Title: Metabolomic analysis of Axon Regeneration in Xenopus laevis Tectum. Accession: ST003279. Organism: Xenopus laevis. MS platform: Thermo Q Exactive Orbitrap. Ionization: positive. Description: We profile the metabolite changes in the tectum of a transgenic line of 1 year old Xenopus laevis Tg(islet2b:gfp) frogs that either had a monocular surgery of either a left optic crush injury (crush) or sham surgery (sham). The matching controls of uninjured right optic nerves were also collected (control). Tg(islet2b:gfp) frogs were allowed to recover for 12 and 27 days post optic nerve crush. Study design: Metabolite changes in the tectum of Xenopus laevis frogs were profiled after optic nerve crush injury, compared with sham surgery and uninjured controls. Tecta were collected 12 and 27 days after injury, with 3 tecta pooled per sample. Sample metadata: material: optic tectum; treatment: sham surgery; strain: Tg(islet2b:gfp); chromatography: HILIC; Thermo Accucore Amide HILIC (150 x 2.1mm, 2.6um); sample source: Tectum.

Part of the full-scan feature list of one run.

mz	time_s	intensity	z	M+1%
729.4162	894	7.2e4	-	-
389.1768	899	1.0e6	1	24
81.0453	899	9.9e5	1	2
141.1021	899	9.9e5	-	-
251.1849	899	9.7e5	-	-
532.3832	899	9.4e5	1	30
79.9903	899	8.8e5	-	-
391.1925	899	8.8e5	1	23
114.1279	899	8.4e5	1	8
250.2008	899	8.3e5	-	-
123.0791	899	8.2e5	-	-
217.1043	899	8.2e5	-	-
336.2737	899	8.1e5	-	-
664.4615	899	7.2e5	-	-
344.2271	899	7.0e5	1	15
300.2010	899	6.9e5	-	-
118.0864	899	6.8e5	-	-
127.1230	899	6.2e5	-	-
212.1489	899	6.2e5	-	-
202.1798	899	6.0e5	1	14
388.2531	899	6.0e5	-	-
222.1696	899	5.9e5	-	-
488.3571	899	5.9e5	1	28
296.2943	899	5.7e5	-	-
313.1979	899	5.7e5	-	-
195.1224	899	5.5e5	-	-
215.1251	899	5.5e5	-	-
708.4874	899	5.4e5	1	40
74.0981	899	5.4e5	-	-
119.1180	899	5.3e5	-	-
268.2112	899	5.1e5	-	-
346.3098	899	5.0e5	1	27
256.1748	899	4.9e5	1	6
277.1136	899	4.8e5	1	18
337.1457	899	4.5e5	-	-
129.1386	899	4.4e5	-	-
205.1908	899	4.4e5	-	-
597.3390	899	4.3e5	1	32
375.1613	899	4.3e5	-	-
432.2794	899	4.1e5	1	21
278.2320	899	4.0e5	-	-
261.1304	899	3.9e5	-	-
305.1564	899	3.8e5	-	-
90.0918	899	3.8e5	-	-
114.0663	899	3.7e5	-	-
158.1537	899	3.6e5	-	-
277.0772	899	3.5e5	-	-
278.0667	899	3.4e5	-	-
169.1333	899	3.4e5	-	-
328.2323	899	3.3e5	-	-
641.3650	899	3.3e5	1	38
318.2916	899	3.2e5	-	-
114.1045	899	3.2e5	-	-
378.1974	899	3.1e5	-	-
322.1349	899	3.1e5	-	-
752.5139	899	3.1e5	-	-
476.3055	899	3.1e5	-	-
553.3129	899	3.1e5	-	-
444.3309	899	3.0e5	1	30
403.1925	899	3.0e5	-	-
136.1120	899	2.9e5	-	-
193.1810	899	2.8e5	-	-
82.0531	899	2.8e5	-	-
133.0759	899	2.7e5	-	-
318.2787	899	2.7e5	-	-
122.0965	899	2.7e5	-	-
472.3624	899	2.7e5	-	-
157.1697	899	2.7e5	-	-
270.2786	899	2.7e5	-	-
685.3913	899	2.6e5	-	-
138.1219	899	2.5e5	-	-
291.2160	899	2.5e5	-	-
349.1825	899	2.5e5	-	-
796.5402	899	2.5e5	1	45
196.1441	899	2.4e5	-	-
108.0810	899	2.4e5	-	-
270.3150	899	2.4e5	-	-
101.1077	899	2.4e5	-	-
74.0719	899	2.4e5	-	-
520.3317	899	2.3e5	-	-
356.3151	899	2.3e5	-	-
156.0419	899	2.3e5	-	-
144.1381	899	2.3e5	-	-
331.2083	899	2.3e5	-	-
155.1541	899	2.2e5	-	-
174.1487	899	2.2e5	-	-
233.1743	899	2.1e5	-	-
516.3887	899	2.1e5	-	-
509.2867	899	2.1e5	-	-
178.1224	899	2.1e5	-	-
183.1490	899	2.1e5	-	-
350.1661	899	2.1e5	-	-
286.3097	899	2.0e5	-	-
74.0957	899	2.0e5	-	-
233.2009	899	2.0e5	-	-
182.1286	899	2.0e5	-	-
197.1646	899	2.0e5	-	-
169.1697	899	2.0e5	-	-
557.1784	899	2.0e5	-	-
408.2442	899	2.0e5	-	-
387.0863	899	2.0e5	-	-
493.3124	899	2.0e5	-	-
233.0782	899	2.0e5	-	-
116.1435	899	1.9e5	-	-
117.1024	899	1.9e5	-	-
272.2578	899	1.9e5	-	-
264.1953	899	1.9e5	-	-
560.4147	899	1.8e5	-	-
326.3775	899	1.8e5	-	-
69.0454	899	1.7e5	-	-
354.2841	899	1.7e5	-	-
148.1330	899	1.7e5	-	-
744.6523	899	1.7e5	1	45
372.2585	899	1.7e5	-	-
368.4243	899	1.6e5	-	-
513.3557	899	1.6e5	-	-
400.3048	899	1.5e5	-	-
172.1693	899	1.5e5	-	-
242.2838	899	1.5e5	-	-
350.3258	899	1.5e5	-	-
151.1228	899	1.5e5	-	-
537.3386	899	1.5e5	-	-
137.1072	899	1.4e5	-	-
181.1696	899	1.4e5	-	-
374.3409	899	1.4e5	-	-
129.1021	899	1.3e5	-	-
417.2081	899	1.3e5	-	-
110.0602	899	1.3e5	-	-
128.1434	899	1.3e5	-	-
429.4041	899	1.3e5	-	-
416.2844	899	1.2e5	-	-
388.3930	899	1.2e5	-	-
164.1432	899	1.2e5	-	-
460.2752	899	1.2e5	-	-
384.3464	899	1.2e5	-	-
138.0660	899	1.2e5	-	-
393.2085	899	1.2e5	-	-
604.4407	899	1.2e5	-	-
840.5663	899	1.2e5	-	-
312.3619	899	1.1e5	-	-
364.3414	899	1.1e5	-	-
85.0765	899	1.1e5	-	-
123.0917	899	1.1e5	-	-
625.3908	899	1.1e5	-	-
511.0846	899	1.1e5	-	-
336.3101	899	1.1e5	-	-
448.3623	899	1.1e5	-	-
564.3577	899	1.1e5	-	-
437.2348	899	1.1e5	-	-
294.2268	899	1.1e5	-	-
210.1695	899	1.0e5	-	-
171.1489	899	9.6e4	-	-
581.3648	899	9.3e4	-	-
211.1801	899	9.2e4	-	-
149.1071	899	8.8e4	-	-
648.4668	899	8.6e4	-	-
608.3836	899	7.9e4	-	-
408.3672	899	7.8e4	-	-
481.2605	899	7.6e4	-	-
238.2007	899	7.4e4	-	-
405.0524	899	7.3e4	-	-
713.4429	899	7.0e4	-	-
124.0869	899	6.9e4	-	-
468.3886	899	6.9e4	-	-
